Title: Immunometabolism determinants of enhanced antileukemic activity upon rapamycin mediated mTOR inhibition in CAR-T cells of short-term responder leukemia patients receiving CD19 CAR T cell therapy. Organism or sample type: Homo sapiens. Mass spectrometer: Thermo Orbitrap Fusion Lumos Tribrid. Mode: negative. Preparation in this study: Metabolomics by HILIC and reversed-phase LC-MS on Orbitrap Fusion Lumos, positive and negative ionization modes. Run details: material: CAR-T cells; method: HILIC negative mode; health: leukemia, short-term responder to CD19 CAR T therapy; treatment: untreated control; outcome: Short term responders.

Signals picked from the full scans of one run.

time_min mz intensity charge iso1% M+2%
9.11 116.9286 2.5e6 - - -
9.15 131.0350 6.8e5 1 6 -
9.16 92.9280 7.3e5 - - -
9.19 215.0327 3.0e6 1 7 33
9.21 103.0037 2.0e6 1 3 1
9.23 218.1033 1.0e6 1 10 -
9.30 116.9285 2.7e6 - - -
9.31 89.0244 8.2e6 1 3 1
9.33 141.0169 1.3e6 - - -
9.33 171.0663 7.2e5 1 8 -
9.34 89.0245 7.3e6 - - -
9.37 182.9886 1.0e6 - - -
9.39 89.0244 7.0e6 - - -
9.39 119.0170 5.3e5 - - -
9.40 141.0169 1.5e6 - - -
9.41 232.9247 7.7e5 - - -
9.43 89.0245 6.2e6 - - -
9.43 208.9345 1.7e6 - - -
9.43 286.9119 9.6e5 - - -
9.43 210.9313 8.8e5 - - -
9.49 141.0170 1.6e6 - - -
9.49 89.0245 4.7e6 - - -
9.50 134.8947 1.3e6 - - -
9.53 158.9391 1.2e6 1 2 4
9.60 156.9124 7.0e5 - - -
9.60 223.0394 5.2e5 1 7 -
9.63 287.9942 4.7e6 1 14 2
9.63 119.0350 9.2e5 1 5 22
9.63 353.1394 6.5e5 1 18 -
9.64 165.0750 3.9e7 1 9 -
9.64 116.9286 3.1e6 - - -
9.64 148.0486 1.3e6 1 8 -
9.64 134.8947 1.0e6 - - -
9.64 164.0719 7.4e5 - - -
9.64 223.0337 5.6e5 1 9 36
9.65 194.9059 8.0e5 - - -
9.67 247.0781 1.3e6 1 11 -
9.69 112.9856 3.2e6 1 2 1
9.70 98.9720 5.2e5 - - -
9.73 130.0874 7.1e5 1 7 -
9.79 116.9286 2.9e6 - - -
9.80 267.0656 2.2e6 1 9 5
9.80 146.9660 6.3e5 - - -
9.81 217.0030 7.3e5 1 6 -
9.82 141.0170 1.7e6 - - -
9.82 172.9579 7.5e5 - - -
9.83 156.9908 2.5e6 - - -
9.91 156.9908 1.2e8 1 4 8
9.91 352.9449 9.1e6 1 9 21
9.91 142.9753 6.8e6 1 3 7
9.91 450.9221 4.0e6 1 10 26
9.91 254.9678 3.9e6 1 6 14
9.91 548.8995 1.2e6 1 16 33
9.91 338.9293 9.6e5 1 6 18
9.91 646.8770 5.6e5 1 18 45
9.91 436.9065 5.4e5 1 9 26
9.98 181.0718 2.5e6 1 7 1
10.11 141.0170 2.2e6 - - -
10.18 112.9856 2.9e6 1 2 -
10.19 75.0088 6.3e5 1 3 -
10.21 116.9286 1.5e6 - - -
10.23 146.9660 5.8e5 - - -
10.23 232.9247 5.3e5 - - -
10.23 116.9285 1.6e6 - - -
10.24 208.9346 7.3e5 - - -
10.26 251.0707 2.3e6 1 8 5
10.27 172.9579 1.3e6 - - -
10.28 119.0350 5.6e5 - - -
10.31 75.0089 5.5e5 - - -
10.33 98.9720 7.7e5 - - -
10.34 217.0030 1.0e6 1 7 -
10.36 215.0327 7.2e6 1 7 32
10.36 134.8947 8.4e5 - - -
10.36 92.9280 6.7e5 - - -
10.38 242.0518 1.0e6 1 6 2
10.38 274.0867 5.6e5 1 9 5
10.39 75.0087 6.1e5 - - -
10.40 287.9942 3.3e6 1 14 2
10.41 124.1219 9.5e6 1 6 -
10.41 119.0170 1.6e6 1 3 -
10.41 304.1854 9.0e5 1 12 -
10.41 113.0244 5.8e5 1 5 -
10.41 271.2330 5.8e5 - - -
10.41 101.0244 5.5e5 1 4 -
10.42 221.0307 7.0e5 - - -
10.43 206.1249 6.8e6 1 8 -
10.43 179.0561 1.8e6 1 7 -
10.43 370.1312 1.6e6 1 13 -
10.43 288.1280 1.5e6 1 10 -
10.43 452.1345 1.3e6 1 13 -
10.43 119.0350 1.3e6 - - -
10.43 534.1378 8.9e5 1 15 -
10.44 141.0092 2.3e6 - - -
10.46 116.9725 5.7e5 - - -
10.46 156.9123 5.4e5 - - -
10.46 141.0324 5.2e5 - - -
10.47 119.0350 9.8e5 - - -
10.48 127.0013 1.9e7 1 3 -
10.48 291.0075 8.0e6 1 8 2
10.48 373.0106 7.2e6 1 10 2
10.48 455.0139 3.7e6 1 13 4
10.48 209.0043 3.2e6 1 6 -
10.48 537.0169 2.3e6 1 18 -
10.48 619.0206 1.3e6 1 13 -
10.48 89.0244 9.4e5 - - -
10.48 798.0459 7.9e5 1 31 -
10.48 701.0238 7.1e5 1 21 -
10.49 141.0168 6.7e8 1 4 1
10.49 305.0230 2.0e8 1 9 2
10.49 387.0261 1.5e8 1 11 2
10.49 223.0199 1.1e8 1 7 1
10.50 155.0326 5.2e5 - - -
10.51 469.0292 7.7e7 1 13 3
10.51 551.0324 4.3e7 1 16 4
10.51 633.0361 2.1e7 1 17 5
10.51 715.0394 1.2e7 1 19 -
10.51 797.0425 3.5e6 - - -
10.52 141.0115 2.6e6 - - -
10.52 124.0017 9.9e5 - - -
10.52 387.0498 5.3e5 - - -
10.53 172.9580 6.2e5 - - -
10.55 119.0350 1.2e6 - - -
10.56 288.0136 1.1e6 - - -
10.57 206.0104 4.9e6 1 5 4
10.57 370.0167 1.3e6 1 9 -
10.57 452.0200 1.2e6 1 14 -
10.58 124.0074 2.4e7 1 2 4
10.58 79.9574 1.4e6 - - -
10.58 271.0040 8.6e5 - - -
10.58 534.0232 7.3e5 1 14 -
10.60 119.0170 2.1e6 1 4 -
10.60 179.0382 1.3e6 1 5 4
10.62 87.0088 5.7e5 1 3 -
10.63 221.0307 3.1e6 1 3 8
10.64 89.0244 8.7e5 - - -
10.64 233.0779 5.2e5 1 9 -
10.67 77.0545 6.1e5 - - -
10.68 112.9857 2.0e6 - - -
10.69 225.0294 2.0e6 1 6 1
10.71 121.0443 1.3e8 1 4 1
10.71 77.0546 1.2e7 1 3 1
10.71 265.0780 7.9e6 1 9 2
10.71 128.0353 3.2e6 1 5 1
10.71 120.0386 2.6e6 - - -
10.71 309.0420 2.5e6 1 8 2
10.71 102.0276 2.3e6 1 4 -
10.71 287.0600 1.6e6 1 10 2
10.71 203.0475 1.5e6 1 6 2
10.71 453.0761 7.1e5 1 11 4
10.72 117.0195 1.0e6 1 3 -
10.72 272.0690 6.0e5 1 11 -
10.74 77.0546 8.8e6 - - -
10.74 206.0220 7.8e5 1 4 -
10.75 307.0325 1.1e6 - - -
10.77 239.0707 1.4e6 1 6 5
10.78 305.0231 2.0e6 1 9 -
10.79 119.0171 8.3e5 1 3 3
10.80 387.0262 1.1e6 - - -
10.80 196.9943 5.9e5 - - -
10.81 172.9579 9.5e5 - - -
10.81 146.9659 8.5e5 - - -
10.82 266.0815 9.8e5 1 9 4
10.83 337.0590 5.7e5 1 10 -
10.84 339.0683 7.7e5 1 4 -
10.85 265.0780 2.2e6 - - -
10.85 206.0220 7.5e5 1 5 -
10.86 121.0444 6.9e7 1 4 1
10.86 77.0546 6.4e6 1 3 1
10.86 106.0776 4.0e6 - - -
10.86 120.0384 1.4e6 - - -
10.86 102.0277 1.2e6 1 5 -
10.86 317.0864 1.1e6 1 5 -
10.87 295.1044 2.6e6 1 4 1
10.88 151.0706 1.0e8 1 0 1
10.88 173.0527 7.2e6 - - -
10.88 150.0677 4.7e6 - - -
10.88 369.0945 4.6e6 - - -
10.88 88.0671 4.5e6 - - -
10.88 347.1127 3.6e6 1 1 1
10.88 325.1308 3.2e6 - - -
10.88 86.0514 1.3e6 - - -
10.88 543.1552 8.3e5 - - -
10.88 565.1371 6.9e5 - - -
10.89 255.0558 1.5e6 - - -
10.89 73.0295 8.8e5 - - -
10.91 322.0690 1.2e6 1 7 -
10.91 411.1515 1.0e6 1 8 -
10.91 127.0013 7.8e5 - - -
10.91 433.1334 6.7e5 1 11 -
10.91 411.0567 6.5e5 - - -
10.92 119.0351 1.0e6 - - -
10.92 89.0245 9.1e5 - - -
10.94 497.1720 7.7e6 1 16 -
10.94 117.0194 3.7e6 1 5 1
10.94 161.0456 7.7e5 1 6 -
10.94 79.9571 7.6e5 - - -
10.95 237.0912 2.6e8 1 9 4
10.95 389.1695 8.7e5 1 9 -
10.95 320.0300 6.9e5 1 13 -
10.96 475.1901 5.0e6 1 18 7
10.96 287.9942 2.8e6 1 12 2
10.96 106.0777 1.4e6 - - -
10.96 191.0198 5.9e5 - - -
10.97 145.0506 9.2e5 1 6 -
10.98 237.1026 7.0e5 1 17 -
10.98 211.0758 6.7e5 - - -
10.98 499.1690 6.1e5 - - -
11.00 319.0945 4.1e6 1 10 4
11.00 411.0567 1.1e6 1 15 19
11.01 322.0690 1.5e6 1 8 -
11.01 401.0976 7.6e5 1 15 -
11.02 112.9857 3.2e6 1 2 -
11.03 119.0170 7.1e5 1 4 3
11.04 127.0013 8.9e5 - - -
11.05 250.0866 5.7e5 1 10 -
11.08 305.0231 8.9e5 1 9 3
11.08 146.9659 8.3e5 - - -
11.14 146.9660 8.5e5 - - -
11.14 127.0013 8.0e5 - - -
11.16 155.0018 7.4e5 - - -
11.25 127.0013 6.6e5 - - -
11.38 112.9856 3.1e6 - - -
11.38 182.9886 1.1e6 - - -
11.44 193.0652 4.9e6 1 6 4
11.46 208.9346 1.9e6 - - -
11.46 92.9281 1.1e6 - - -
11.46 210.9313 9.9e5 - - -
11.46 286.9120 7.6e5 - - -
11.46 94.9251 7.3e5 - - -
11.61 245.0431 1.7e6 1 6 2
11.61 172.0362 1.5e6 1 2 -
11.61 345.0796 5.4e5 1 12 8
11.73 286.9120 7.0e5 - - -
11.75 256.9610 6.1e5 - - -
11.78 98.9720 5.3e5 - - -
11.79 155.0018 9.5e5 - - -
11.81 196.9943 7.7e5 - - -
11.83 89.0245 1.0e6 - - -
11.84 316.1166 4.0e6 1 10 2
11.84 242.0799 4.0e6 1 7 1
11.84 117.0194 1.0e6 - - -
11.85 145.0618 8.2e6 1 6 1
11.85 127.0513 5.5e5 1 5 -
11.87 313.1131 6.2e5 1 11 -
11.87 319.0271 5.8e5 1 9 12
11.88 227.0650 9.2e5 1 7 -
11.93 104.0353 1.9e6 1 4 -
11.94 179.0561 9.7e6 1 7 1
11.94 239.0772 8.2e6 1 9 2
11.94 215.0327 2.9e6 1 7 33
11.94 117.0193 1.1e6 - - -
11.97 131.0462 1.2e6 - - -
12.01 131.0462 2.5e6 1 5 2
12.03 98.9720 5.3e5 - - -
12.04 214.0485 8.1e6 1 5 1
12.04 117.0193 9.5e5 - - -
12.04 155.0018 9.4e5 - - -
12.04 296.0517 5.8e5 1 7 -
12.05 112.9857 2.7e6 - - -
12.05 89.0246 9.7e5 - - -
12.07 155.0018 9.5e5 - - -
12.12 208.9346 1.9e6 - - -
12.12 210.9314 9.6e5 - - -
12.12 286.9119 9.0e5 - - -
12.15 232.9247 2.3e6 - - -
12.15 154.9474 6.1e5 - - -
12.15 292.8915 5.5e5 - - -
12.17 98.9720 6.1e5 - - -
12.22 117.0194 1.2e6 - - -
12.22 155.0018 9.9e5 - - -
12.23 346.0557 7.3e6 1 10 2
12.23 234.9758 6.6e5 - - -
12.23 428.0588 6.5e5 1 12 3
12.24 171.0064 9.0e5 1 3 -
12.26 101.0245 6.2e5 1 6 -
12.28 116.9286 5.2e5 - - -
12.32 172.9579 3.4e6 - - -
12.32 323.0286 2.1e6 1 9 2
12.32 217.0030 1.1e6 1 7 -
12.37 168.0279 7.7e5 1 6 -
12.37 359.0452 5.7e5 - - -
12.38 315.0810 2.3e6 1 11 -
12.38 337.0631 1.0e6 - - -
12.39 146.0459 4.2e7 1 6 1
12.39 102.0561 3.5e6 1 4 -
12.39 128.0354 3.3e6 1 6 -
12.39 266.0047 1.6e6 1 5 -
12.39 138.9708 8.5e5 1 3 5
12.40 244.0228 3.3e6 1 5 2
12.40 336.8875 5.6e5 - - -
12.41 78.9591 8.3e6 - - -
12.42 306.0766 3.2e6 1 10 4
12.43 191.0199 2.3e7 1 7 1
12.43 195.0447 1.4e7 1 7 2
12.43 111.0089 1.5e6 1 6 -
12.44 119.0350 9.5e5 - - -
12.45 194.9465 2.5e7 1 0 2
12.45 78.9591 2.0e7 - - -
12.45 176.9360 1.2e7 1 0 1
12.45 292.9235 7.7e6 1 1 2
12.45 390.9006 1.2e6 - - -
12.46 96.9697 4.5e7 1 0 1
12.47 78.9591 2.0e7 - - -
12.48 96.9696 4.6e7 1 0 1
12.49 414.8462 1.6e6 1 5 -
12.49 196.8948 7.8e5 - - -
12.49 512.8232 7.4e5 1 5 -
12.51 96.9697 4.2e7 - - -
12.52 78.9591 1.9e7 1 0 -
12.56 412.8826 1.0e6 - - -
12.57 96.9696 3.2e7 - - -
12.59 78.9591 1.7e7 - - -
12.61 132.0303 8.7e5 1 5 -
12.61 168.9908 7.9e5 1 3 -
12.61 96.9608 7.6e5 - - -
12.62 314.9056 1.8e6 - - -
12.62 334.8798 1.4e6 1 5 -
12.62 198.9178 7.3e5 - - -
12.62 236.9028 6.8e5 - - -
12.63 111.0089 1.3e6 1 7 -
12.63 155.0019 5.4e5 - - -
12.64 254.9134 2.2e6 - - -
12.64 216.9285 1.8e6 - - -
12.64 119.0350 9.8e5 1 6 -
12.64 362.0510 7.4e5 1 10 -
12.68 558.0649 1.4e6 1 17 5
12.68 174.9471 1.2e6 - - -
12.68 336.8876 5.9e5 - - -
12.69 96.9696 1.9e7 - - -
12.72 154.9752 7.3e5 - - -
12.73 155.0018 5.6e5 - - -
12.75 606.0753 1.7e6 1 18 5
12.76 333.0594 1.4e6 1 9 2
12.79 78.9591 6.4e6 - - -
12.81 173.1045 1.0e6 - - -
12.84 320.0625 5.5e5 1 11 -
12.84 155.0018 5.3e5 - - -
12.87 96.9607 1.5e7 - - -
12.88 96.9689 4.2e6 - - -
12.89 96.9606 2.3e7 1 0 4
12.89 194.9278 3.2e6 - - -
12.89 194.9371 1.4e6 - - -
12.89 565.0482 1.2e6 1 16 5
12.92 96.9605 1.6e7 - - -
12.94 155.0018 5.2e5 - - -
12.97 96.9695 8.0e6 - - -
13.08 78.9591 3.0e6 - - -
13.13 96.9696 6.3e6 - - -
13.13 174.9470 1.0e6 - - -
13.19 96.9696 6.1e6 - - -
13.20 78.9591 2.8e6 - - -
13.26 133.0143 2.0e6 1 5 -
13.29 96.9696 5.2e6 - - -
13.30 78.9591 2.4e6 - - -
13.35 96.9696 4.7e6 1 0 -
13.41 78.9590 1.9e6 - - -
13.44 96.9696 3.8e6 - - -
13.48 96.9696 3.2e6 - - -
13.48 172.9579 7.8e5 - - -
13.50 78.9591 1.3e6 - - -
13.51 96.9696 3.2e6 - - -
13.51 201.0255 2.3e6 1 22 14
13.51 155.0018 7.3e5 - - -
13.52 89.0245 1.1e6 - - -
13.64 96.9696 2.9e6 - - -
13.65 78.9591 1.1e6 - - -
13.71 119.0350 5.8e5 - - -
13.74 96.9696 2.5e6 - - -
13.81 155.0018 6.7e5 - - -
13.82 89.0245 1.1e6 - - -
13.92 96.9696 2.2e6 - - -
13.92 89.0244 1.2e6 - - -
14.04 217.0030 2.9e6 1 7 -
14.05 96.9696 2.1e6 - - -
14.11 89.0244 1.2e6 - - -
14.16 96.9697 1.9e6 - - -
14.22 232.9755 2.7e6 - - -
14.23 96.9696 1.8e6 - - -
14.31 89.0246 1.2e6 - - -
14.35 155.0018 6.0e5 - - -
14.45 89.0244 1.2e6 - - -
14.65 89.0244 1.2e6 - - -
14.90 119.0350 6.8e5 - - -
14.93 283.2642 6.7e5 - - -
14.95 112.9856 2.6e6 1 2 -
14.97 155.0018 6.1e5 - - -
15.00 89.0244 1.5e6 1 4 1
15.02 89.0245 8.9e5 - - -
15.04 75.0087 1.3e6 - - -
15.06 75.0088 1.2e6 1 2 1
15.08 98.0248 1.9e6 - - -
15.15 83.0251 2.4e6 - - -
15.16 75.0088 8.5e5 - - -
15.20 83.0251 2.3e6 - - -
15.20 106.0411 2.4e6 - - -
15.22 96.9696 1.7e6 - - -
15.26 191.0198 1.7e6 - - -
15.29 106.0411 7.1e6 1 6 1
15.29 83.0250 4.9e6 1 4 -
15.29 109.0407 2.6e6 1 5 1
15.29 91.0302 1.3e6 1 6 3
15.29 95.0251 9.2e5 1 4 -
15.29 92.0254 8.5e5 1 4 25
15.29 122.0359 8.5e5 1 5 -
15.29 107.0251 7.6e5 1 5 -
15.29 97.0407 7.2e5 1 4 -
15.29 82.0298 6.7e5 1 5 27
15.29 148.0516 6.5e5 1 6 -
15.29 136.0516 6.4e5 1 6 -
15.29 134.0360 6.0e5 1 6 3
15.29 124.0516 5.5e5 1 5 -
15.31 96.9696 1.9e6 - - -
15.33 78.9590 9.2e5 - - -
15.34 83.0251 2.8e6 - - -
